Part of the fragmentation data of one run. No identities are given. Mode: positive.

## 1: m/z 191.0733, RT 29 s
{"mz": [137.025, 137.018, 137.011, 130.090, 130.083, 130.076, 130.068, 100.075, 100.068, 100.062], "intensity": [41, 69, 48, 45, 100, 86, 31, 55, 76, 48]}

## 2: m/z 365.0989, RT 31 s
{"mz": [216.883, 216.873, 213.993, 203.044, 191.054, 185.036, 174.051, 157.084, 157.076, 116.102], "intensity": [77, 80, 84, 91, 75, 73, 75, 100, 89, 82]}

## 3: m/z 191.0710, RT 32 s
{"mz": [110.065, 110.058, 110.051, 103.122, 100.075, 100.068, 98.985, 96.062, 96.050, 96.044], "intensity": [74, 100, 62, 27, 44, 45, 30, 29, 27, 27]}

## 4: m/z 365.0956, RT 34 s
{"mz": [259.047, 203.053, 203.044, 203.035, 191.037, 141.092, 135.003, 134.996, 96.930, 96.923], "intensity": [42, 61, 100, 75, 45, 43, 72, 63, 41, 53]}

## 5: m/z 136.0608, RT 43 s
{"mz": [125.154], "intensity": [100]}

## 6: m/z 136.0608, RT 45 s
{"mz": [124.161], "intensity": [100]}

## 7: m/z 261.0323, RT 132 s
{"mz": [132.039, 121.032, 121.025, 102.118, 100.947, 100.941, 97.970, 97.964, 97.958, 97.061], "intensity": [47, 62, 81, 46, 47, 56, 53, 100, 90, 46]}

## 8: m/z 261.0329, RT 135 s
{"mz": [121.025, 120.084, 120.077, 120.070, 114.989, 114.982, 114.976, 114.092, 114.085, 100.928], "intensity": [53, 75, 97, 90, 63, 90, 58, 100, 96, 57]}

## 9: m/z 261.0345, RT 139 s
{"mz": [245.034, 217.042, 208.033, 189.049, 175.008, 161.065, 147.053, 126.008, 121.025, 107.008], "intensity": [29, 100, 26, 40, 33, 40, 27, 30, 48, 41]}

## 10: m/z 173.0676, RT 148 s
{"mz": [173.064, 155.053, 130.939, 129.028, 115.057, 111.093, 111.080, 106.044, 103.135], "intensity": [100, 57, 31, 31, 47, 41, 50, 48, 60]}

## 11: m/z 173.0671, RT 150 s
{"mz": [173.064, 130.061, 121.074, 105.046, 105.040, 102.035, 102.028, 98.084, 98.077, 95.038], "intensity": [89, 83, 100, 69, 69, 72, 72, 69, 75, 86]}

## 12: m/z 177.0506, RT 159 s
{"mz": [137.569, 137.561, 105.053, 105.046, 105.040], "intensity": [46, 50, 46, 100, 79]}

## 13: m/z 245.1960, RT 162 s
{"mz": [217.042, 205.003, 195.087, 177.030, 161.057, 149.023, 137.003, 121.025, 107.008, 105.059], "intensity": [93, 52, 28, 30, 35, 95, 22, 100, 33, 28]}

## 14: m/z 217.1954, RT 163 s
{"mz": [189.049, 150.025, 149.016, 139.078, 137.011, 132.989, 131.084, 121.025, 118.067, 107.061], "intensity": [66, 43, 37, 41, 37, 45, 34, 100, 36, 37]}

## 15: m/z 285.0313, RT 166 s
{"mz": [239.046, 213.056, 193.158, 177.013, 162.017, 151.030, 142.999, 120.077, 107.047], "intensity": [43, 43, 60, 52, 100, 77, 62, 80, 70]}

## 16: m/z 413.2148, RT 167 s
{"mz": [411.689, 411.663, 298.161, 292.019, 272.150, 263.049, 233.074, 226.031, 215.137, 202.999], "intensity": [73, 100, 55, 34, 31, 94, 81, 32, 66, 35]}

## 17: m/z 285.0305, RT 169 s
{"mz": [246.049, 221.046, 218.053, 217.051, 205.012, 190.046, 189.041, 131.048, 122.027, 108.016], "intensity": [57, 32, 89, 59, 30, 100, 42, 31, 28, 32]}

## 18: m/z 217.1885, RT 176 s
{"mz": [200.032, 195.087, 195.078, 189.067, 189.058, 147.022, 121.039, 121.032, 121.025, 121.018], "intensity": [27, 29, 34, 23, 26, 27, 45, 89, 100, 62]}

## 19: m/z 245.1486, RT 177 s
{"mz": [231.023, 217.051, 189.049, 175.033, 163.021, 149.016, 147.038, 121.025, 112.901, 107.008], "intensity": [22, 37, 33, 46, 16, 18, 36, 100, 20, 21]}

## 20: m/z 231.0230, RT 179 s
{"mz": [175.033, 173.056, 164.012, 160.043, 157.020, 147.038, 135.011, 123.011, 114.017, 107.008], "intensity": [90, 21, 16, 16, 31, 85, 26, 16, 21, 100]}

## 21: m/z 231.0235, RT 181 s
{"mz": [175.033, 147.045, 142.006, 141.017, 135.003, 133.994, 113.956, 107.008, 105.072, 98.002], "intensity": [100, 36, 39, 35, 35, 38, 28, 84, 50, 31]}

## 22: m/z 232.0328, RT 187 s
{"mz": [218.053, 217.051, 174.068, 173.106, 133.033, 111.080, 97.048, 97.042, 95.013, 95.007], "intensity": [70, 100, 90, 62, 77, 90, 75, 62, 70, 62]}

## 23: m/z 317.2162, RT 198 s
{"mz": [261.034, 233.045, 218.007, 203.017, 202.022, 189.041, 174.026, 144.042, 103.128, 102.125], "intensity": [95, 31, 56, 33, 33, 35, 27, 39, 34, 100]}

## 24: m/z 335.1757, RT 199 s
{"mz": [261.044, 261.034, 229.145, 213.102, 213.093, 201.103, 144.042, 141.107, 141.100, 141.092], "intensity": [49, 68, 61, 46, 52, 45, 48, 72, 100, 64]}

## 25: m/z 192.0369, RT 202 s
{"mz": [189.067, 161.057, 151.038, 138.001, 135.040, 122.062, 121.032, 114.024, 107.047, 106.044], "intensity": [42, 41, 100, 40, 42, 36, 49, 80, 57, 38]}

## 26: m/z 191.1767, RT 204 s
{"mz": [163.062, 151.023, 148.048, 133.011, 131.041, 118.054, 117.076, 107.047, 105.053, 105.033], "intensity": [53, 78, 48, 78, 50, 56, 64, 55, 100, 45]}

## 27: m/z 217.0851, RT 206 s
{"mz": [200.986, 158.064, 145.096, 132.061, 130.983, 129.064, 128.063, 121.032, 116.054, 102.131], "intensity": [65, 79, 53, 49, 61, 49, 58, 56, 49, 100]}

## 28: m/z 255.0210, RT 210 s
{"mz": [169.093, 169.085, 163.013, 163.005, 153.066, 134.996, 134.989, 107.067, 97.086, 97.080], "intensity": [98, 88, 100, 73, 70, 85, 95, 75, 73, 73]}

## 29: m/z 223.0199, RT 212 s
{"mz": [221.065, 177.072, 164.020, 156.972, 149.023, 148.071, 123.046, 107.067, 98.998, 98.991], "intensity": [33, 38, 30, 33, 45, 100, 29, 24, 24, 26]}

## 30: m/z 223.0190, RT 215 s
{"mz": [177.072, 173.056, 135.070, 121.025, 115.044, 109.061, 109.041, 106.018, 105.066, 102.125], "intensity": [19, 26, 28, 100, 20, 23, 22, 25, 28, 19]}

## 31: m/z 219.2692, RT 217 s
{"mz": [173.056, 155.053, 147.045, 145.057, 131.048, 127.051, 121.025, 117.069, 115.050, 107.047], "intensity": [83, 89, 25, 37, 29, 43, 100, 43, 98, 27]}

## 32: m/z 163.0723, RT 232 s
{"mz": [120.049, 119.049, 115.050, 109.061, 107.047, 106.071, 105.066, 95.057, 95.051, 95.044], "intensity": [52, 31, 100, 32, 32, 46, 94, 48, 68, 55]}

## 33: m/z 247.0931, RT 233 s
{"mz": [203.071, 177.089, 177.081, 148.048, 148.040, 128.106, 124.048, 120.063, 107.080, 95.013], "intensity": [72, 74, 72, 89, 100, 68, 72, 62, 62, 68]}

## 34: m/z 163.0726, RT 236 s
{"mz": [131.048, 115.044, 107.054, 105.059, 105.040, 104.053, 103.051, 95.051, 95.044, 95.038], "intensity": [53, 92, 43, 70, 100, 45, 53, 67, 80, 42]}

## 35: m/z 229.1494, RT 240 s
{"mz": [162.989, 134.046, 128.934, 128.063, 128.055, 116.061, 116.054, 106.025, 96.081, 95.082], "intensity": [100, 82, 88, 100, 88, 79, 85, 79, 88, 94]}

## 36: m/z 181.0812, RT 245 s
{"mz": [123.039, 110.038, 107.080, 105.066, 104.059, 102.125, 96.062, 96.056, 95.051, 95.044], "intensity": [31, 36, 33, 53, 100, 64, 26, 31, 39, 37]}

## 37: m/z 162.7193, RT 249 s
{"mz": [155.948, 140.045, 140.038, 103.064, 103.057, 103.051, 103.044], "intensity": [20, 27, 27, 32, 80, 100, 52]}

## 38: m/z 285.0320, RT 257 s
{"mz": [259.057, 244.021, 232.019, 231.023, 192.004, 133.099, 129.064, 128.063, 121.095, 107.087], "intensity": [37, 59, 100, 55, 36, 39, 46, 37, 34, 45]}

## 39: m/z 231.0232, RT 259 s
{"mz": [175.050, 175.042, 175.033, 175.025, 175.016, 144.011, 122.083, 122.076, 98.972, 95.088], "intensity": [32, 71, 100, 73, 29, 32, 30, 32, 28, 26]}

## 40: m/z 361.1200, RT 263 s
{"mz": [200.122, 146.107, 146.100, 145.103, 145.096, 131.077, 131.070, 130.083, 130.076, 130.068], "intensity": [68, 100, 97, 56, 56, 81, 68, 61, 90, 77]}

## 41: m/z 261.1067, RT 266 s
{"mz": [245.043, 217.042, 189.041, 173.089, 149.023, 133.055, 130.061, 121.025, 118.945, 113.963], "intensity": [100, 80, 47, 35, 26, 42, 28, 50, 28, 25]}

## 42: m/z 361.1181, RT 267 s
{"mz": [261.055, 261.044, 237.037, 237.027, 172.096, 172.088, 172.080, 133.099, 129.064, 123.095], "intensity": [77, 64, 84, 100, 62, 87, 77, 64, 64, 61]}

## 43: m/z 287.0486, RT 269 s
{"mz": [213.046, 204.059, 203.062, 182.102, 175.033, 174.010, 149.023, 138.046, 135.026, 113.056], "intensity": [18, 23, 18, 15, 100, 16, 19, 18, 16, 19]}

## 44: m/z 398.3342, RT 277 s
{"mz": [398.332, 319.157, 293.105, 261.024, 222.029, 221.084, 195.105, 185.132, 145.065, 132.083], "intensity": [100, 18, 19, 18, 18, 26, 20, 19, 19, 20]}

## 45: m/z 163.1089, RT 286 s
{"mz": [100.100, 100.094, 100.088], "intensity": [72, 100, 67]}

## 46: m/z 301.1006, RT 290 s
{"mz": [161.065, 161.057, 159.080, 159.072, 155.085, 128.070, 128.063, 128.055, 121.067, 121.060], "intensity": [83, 83, 73, 65, 64, 67, 100, 73, 70, 79]}

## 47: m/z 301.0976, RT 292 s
{"mz": [252.022, 206.014, 187.107, 145.096, 145.088, 141.017, 132.061, 117.069, 113.050, 109.107], "intensity": [66, 65, 61, 100, 94, 61, 63, 61, 69, 61]}

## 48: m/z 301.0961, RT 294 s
{"mz": [171.081, 156.083, 145.057, 143.083, 131.077, 122.062, 121.095, 118.067, 107.021, 102.125], "intensity": [92, 90, 100, 92, 95, 81, 79, 73, 95, 87]}

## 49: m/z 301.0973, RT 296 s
{"mz": [172.080, 160.075, 155.085, 155.077, 143.083, 143.075, 143.068, 117.069, 117.062, 117.055], "intensity": [55, 50, 59, 59, 89, 98, 57, 89, 100, 59]}

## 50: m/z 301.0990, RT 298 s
{"mz": [171.106, 161.081, 147.099, 145.088, 145.065, 143.083, 129.071, 128.055, 122.062, 118.067], "intensity": [59, 52, 48, 62, 100, 47, 59, 51, 89, 62]}

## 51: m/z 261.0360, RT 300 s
{"mz": [259.057, 244.030, 213.046, 189.049, 185.062, 161.049, 145.057, 129.071, 128.063, 105.066], "intensity": [51, 52, 100, 46, 83, 46, 47, 46, 67, 76]}

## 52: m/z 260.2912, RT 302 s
{"mz": [244.030, 189.049, 185.054, 155.069, 143.075, 141.062, 129.064, 128.063, 119.056, 105.066], "intensity": [49, 37, 100, 44, 35, 36, 68, 87, 48, 63]}

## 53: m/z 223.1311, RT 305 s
{"mz": [166.969, 153.074, 149.016, 130.076, 125.055, 121.102, 120.070, 116.966, 105.072, 102.125], "intensity": [64, 73, 69, 78, 64, 76, 71, 58, 100, 56]}

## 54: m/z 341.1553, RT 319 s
{"mz": [222.001, 145.096, 143.075, 129.100, 129.092, 129.078, 129.071, 121.074, 121.067, 121.060], "intensity": [59, 73, 66, 61, 69, 69, 69, 75, 100, 86]}

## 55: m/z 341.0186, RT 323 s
{"mz": [197.088, 173.089, 171.106, 171.081, 167.084, 154.074, 129.071, 119.084, 119.035, 117.069], "intensity": [51, 75, 79, 55, 53, 73, 77, 59, 56, 100]}

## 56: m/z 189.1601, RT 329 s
{"mz": [159.080, 158.072, 145.065, 133.062, 117.055, 107.963, 105.092, 103.051], "intensity": [43, 41, 55, 55, 49, 37, 100, 63]}

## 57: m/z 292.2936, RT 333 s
{"mz": [230.850, 217.135, 133.114, 133.106, 133.099, 133.092, 95.094, 95.088, 95.082, 95.075], "intensity": [31, 27, 41, 56, 50, 35, 59, 99, 100, 62]}

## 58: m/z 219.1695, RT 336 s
{"mz": [159.120, 149.124, 126.044, 126.037, 110.091, 110.085, 105.066, 97.030, 97.023, 95.088], "intensity": [100, 81, 84, 81, 81, 97, 87, 81, 87, 90]}

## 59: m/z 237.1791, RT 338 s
{"mz": [123.039, 123.032, 121.095, 103.038, 102.137, 102.131, 102.125, 102.118, 95.088, 95.082], "intensity": [26, 23, 19, 20, 65, 100, 86, 35, 32, 33]}

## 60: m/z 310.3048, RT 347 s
{"mz": [289.950, 249.046, 160.075, 159.072, 151.093, 139.108, 121.095, 107.100, 107.080, 102.125], "intensity": [41, 51, 44, 41, 41, 51, 100, 42, 45, 46]}

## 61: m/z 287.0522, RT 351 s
{"mz": [206.096, 175.033, 174.018, 159.112, 131.084, 125.105, 119.084, 111.113, 107.047, 100.069], "intensity": [49, 54, 61, 49, 55, 72, 67, 51, 100, 49]}

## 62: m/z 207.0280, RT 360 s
{"mz": [193.008, 162.964, 153.051, 138.121, 128.055, 127.058, 119.070, 118.994, 115.003, 103.051], "intensity": [85, 82, 69, 87, 64, 64, 69, 100, 74, 79]}

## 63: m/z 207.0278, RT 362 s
{"mz": [191.010, 167.076, 154.050, 131.077, 117.048, 110.005, 105.059], "intensity": [79, 65, 79, 38, 79, 74, 100]}

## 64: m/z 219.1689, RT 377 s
{"mz": [190.993, 148.969, 131.084, 128.106, 127.066, 121.025, 119.042, 115.972, 109.094, 105.072], "intensity": [65, 49, 54, 60, 51, 100, 47, 53, 54, 82]}

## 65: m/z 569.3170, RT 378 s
{"mz": [569.316, 509.296, 509.282, 491.045, 411.766, 411.689, 411.663, 248.145, 248.135, 173.106], "intensity": [53, 62, 50, 39, 44, 100, 96, 56, 40, 39]}

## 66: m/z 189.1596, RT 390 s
{"mz": [171.081, 147.115, 135.077, 133.099, 131.077, 119.070, 105.066], "intensity": [72, 76, 97, 86, 100, 90, 97]}

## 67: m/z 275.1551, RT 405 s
{"mz": [236.119, 142.074, 133.092, 110.105, 105.072, 105.066, 105.059, 95.088, 95.082, 95.075], "intensity": [49, 54, 51, 52, 57, 85, 67, 60, 100, 78]}

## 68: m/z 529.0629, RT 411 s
{"mz": [515.046, 411.766, 411.689, 411.663, 361.238, 361.225, 361.213, 361.201, 165.047, 165.038], "intensity": [47, 62, 97, 85, 64, 100, 89, 46, 48, 58]}

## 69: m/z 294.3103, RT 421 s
{"mz": [199.880, 195.114, 159.104, 155.069, 135.114, 128.999, 121.095, 119.091, 107.087, 101.094], "intensity": [41, 47, 42, 47, 68, 58, 100, 71, 72, 41]}

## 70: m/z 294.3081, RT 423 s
{"mz": [218.100, 192.180, 148.010, 129.064, 124.034, 115.958, 113.983, 110.105, 107.080, 96.087], "intensity": [84, 87, 89, 76, 89, 79, 76, 87, 100, 76]}

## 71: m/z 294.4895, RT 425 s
{"mz": [160.123, 160.115, 157.068, 144.034, 144.027, 144.019, 119.084, 115.958, 115.951, 105.066], "intensity": [59, 69, 67, 69, 98, 61, 63, 100, 75, 59]}

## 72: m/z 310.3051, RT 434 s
{"mz": [273.020, 273.010, 149.093, 135.033, 120.084, 109.101, 109.094, 95.094, 95.088, 95.082], "intensity": [54, 52, 59, 62, 52, 52, 67, 54, 100, 84]}

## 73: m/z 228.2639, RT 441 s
{"mz": [228.261, 185.106, 174.899, 170.103, 156.083, 152.062, 109.094, 107.080], "intensity": [69, 83, 69, 49, 89, 66, 69, 100]}

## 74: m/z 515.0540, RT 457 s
{"mz": [480.394, 480.366, 480.310, 480.282, 473.044, 471.057, 445.044, 411.766, 411.689, 411.663], "intensity": [69, 31, 88, 100, 78, 75, 23, 34, 26, 38]}

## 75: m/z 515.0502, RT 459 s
{"mz": [515.046, 473.044, 472.064, 471.071, 447.042, 445.044, 413.030, 411.766, 411.689, 411.663], "intensity": [55, 99, 36, 100, 27, 80, 27, 39, 38, 39]}

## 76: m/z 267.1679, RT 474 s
{"mz": [250.180, 249.147, 234.132, 232.116, 217.098, 205.094, 194.104, 189.049, 180.085, 157.100], "intensity": [52, 80, 66, 100, 64, 48, 69, 52, 64, 84]}

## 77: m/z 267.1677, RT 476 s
{"mz": [234.132, 207.118, 195.105, 193.105, 192.083, 189.067, 165.063, 133.099, 102.125, 99.048], "intensity": [100, 53, 34, 35, 27, 37, 31, 28, 45, 31]}

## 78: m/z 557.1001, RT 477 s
{"mz": [539.073, 527.064, 525.068, 524.021, 511.090, 445.298, 411.766, 411.689, 411.663, 263.162], "intensity": [54, 34, 84, 34, 32, 33, 33, 63, 65, 100]}

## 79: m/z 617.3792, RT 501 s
{"mz": [411.766, 411.689, 411.663, 289.247, 261.219, 232.125, 201.112, 164.069, 147.068, 129.056], "intensity": [50, 67, 88, 51, 68, 97, 100, 72, 65, 51]}

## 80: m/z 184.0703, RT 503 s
{"mz": [115.951, 102.138, 102.131, 102.125, 102.118, 102.112, 100.915, 100.909, 98.960, 98.954], "intensity": [29, 55, 84, 100, 71, 26, 34, 26, 27, 25]}

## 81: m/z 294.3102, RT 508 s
{"mz": [194.157, 194.148, 180.930, 149.023, 132.002, 117.964, 109.068, 109.061, 98.058, 95.082], "intensity": [84, 82, 76, 100, 79, 87, 82, 79, 87, 82]}

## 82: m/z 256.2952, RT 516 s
{"mz": [184.924, 175.084, 159.080, 149.132, 142.074, 123.102, 121.081, 119.084, 118.047, 115.993], "intensity": [48, 46, 39, 44, 46, 38, 48, 100, 44, 39]}

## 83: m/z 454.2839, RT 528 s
{"mz": [411.766, 411.689, 411.663, 247.136, 247.126, 247.116, 186.109, 186.101, 169.094, 107.080], "intensity": [59, 78, 100, 41, 56, 36, 23, 27, 25, 23]}

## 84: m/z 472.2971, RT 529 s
{"mz": [454.282, 411.766, 411.689, 411.663, 342.159, 325.153, 290.090, 275.091, 274.102, 102.118], "intensity": [91, 73, 100, 95, 62, 55, 45, 57, 61, 49]}

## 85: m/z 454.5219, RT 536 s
{"mz": [411.766, 411.689, 411.663, 337.266, 316.158, 293.149, 253.041, 240.147, 151.054, 151.046], "intensity": [66, 100, 87, 34, 37, 31, 33, 33, 32, 34]}

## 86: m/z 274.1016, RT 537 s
{"mz": [215.939, 201.103, 161.121, 161.097, 131.165, 126.094, 121.123, 109.068, 107.074, 95.069], "intensity": [79, 74, 76, 100, 89, 66, 71, 89, 68, 71]}

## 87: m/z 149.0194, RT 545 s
{"mz": [135.195, 135.188, 132.784, 125.112], "intensity": [80, 80, 100, 80]}

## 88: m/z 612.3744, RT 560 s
{"mz": [411.766, 411.689, 411.663, 313.262, 286.155, 215.147, 214.132, 196.126, 186.092, 168.104], "intensity": [40, 81, 93, 53, 39, 37, 100, 94, 53, 62]}

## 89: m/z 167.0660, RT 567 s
{"mz": [155.884, 125.154, 103.064, 103.057, 103.051, 103.045], "intensity": [26, 39, 42, 94, 100, 42]}

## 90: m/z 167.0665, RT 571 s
{"mz": [151.023, 151.015, 151.007], "intensity": [71, 100, 64]}

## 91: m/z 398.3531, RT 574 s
{"mz": [381.330, 364.371, 338.375, 296.311, 296.300, 294.313, 283.262, 283.251, 283.241, 283.230], "intensity": [43, 44, 52, 51, 47, 48, 49, 100, 100, 44]}

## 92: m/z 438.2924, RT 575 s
{"mz": [411.766, 411.689, 411.663, 232.077, 191.986, 143.121, 128.041, 121.109, 121.102, 121.095], "intensity": [52, 100, 81, 28, 28, 28, 28, 44, 52, 30]}

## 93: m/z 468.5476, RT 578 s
{"mz": [464.314, 435.078, 411.766, 411.689, 411.663, 250.170, 249.157, 133.099, 110.111, 109.101], "intensity": [36, 33, 40, 60, 55, 40, 100, 50, 40, 57]}

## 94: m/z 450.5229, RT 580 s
{"mz": [411.766, 411.689, 411.663, 245.054, 189.915, 157.076, 111.040, 102.054, 95.088, 95.082], "intensity": [72, 100, 52, 27, 32, 36, 26, 28, 25, 30]}

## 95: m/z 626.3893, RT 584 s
{"mz": [411.766, 411.689, 411.663, 214.160, 214.151, 214.142, 214.132, 197.142, 197.133, 186.144], "intensity": [50, 69, 46, 37, 72, 100, 73, 40, 37, 50]}

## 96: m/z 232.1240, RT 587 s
{"mz": [110.078, 110.071, 106.071, 106.064, 105.040, 105.033, 100.960, 100.954, 99.048, 98.979], "intensity": [76, 85, 71, 82, 91, 100, 65, 79, 74, 68]}

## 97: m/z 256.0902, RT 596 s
{"mz": [201.085, 185.088, 181.101, 161.993, 159.008, 138.973, 130.076, 114.092], "intensity": [43, 43, 98, 95, 75, 73, 100, 65]}

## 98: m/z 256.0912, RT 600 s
{"mz": [228.156, 197.900, 163.988, 161.057, 159.080, 157.100, 144.981, 134.090, 130.061, 128.070], "intensity": [57, 63, 91, 100, 83, 80, 74, 74, 94, 57]}

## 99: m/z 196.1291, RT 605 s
{"mz": [155.884, 107.061, 107.054, 107.048, 107.041], "intensity": [28, 47, 100, 100, 30]}

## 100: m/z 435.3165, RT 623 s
{"mz": [411.766, 411.740, 411.689, 411.663, 316.011, 251.176, 99.086, 99.080, 99.074, 95.082], "intensity": [43, 35, 73, 100, 35, 41, 39, 66, 55, 35]}

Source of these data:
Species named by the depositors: Fungi
Acquired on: micrOTOF
Preparation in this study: Crude extracts of fungal pure cultures analysed by UPLC-HR-ESI-MS/MS on a micrOTOF instrument.
Method: UPLC-HR-ESI-MS/MS micrOTOF
Material: crude extract of pure culture
Setting: root endosphere of plants, Europe
Project: Metabolomics-based chemotaxonomy of root endophytic fungi - UPLC-HR-ESI-MS/MS dataset
Tags: Endophytes, Fungi
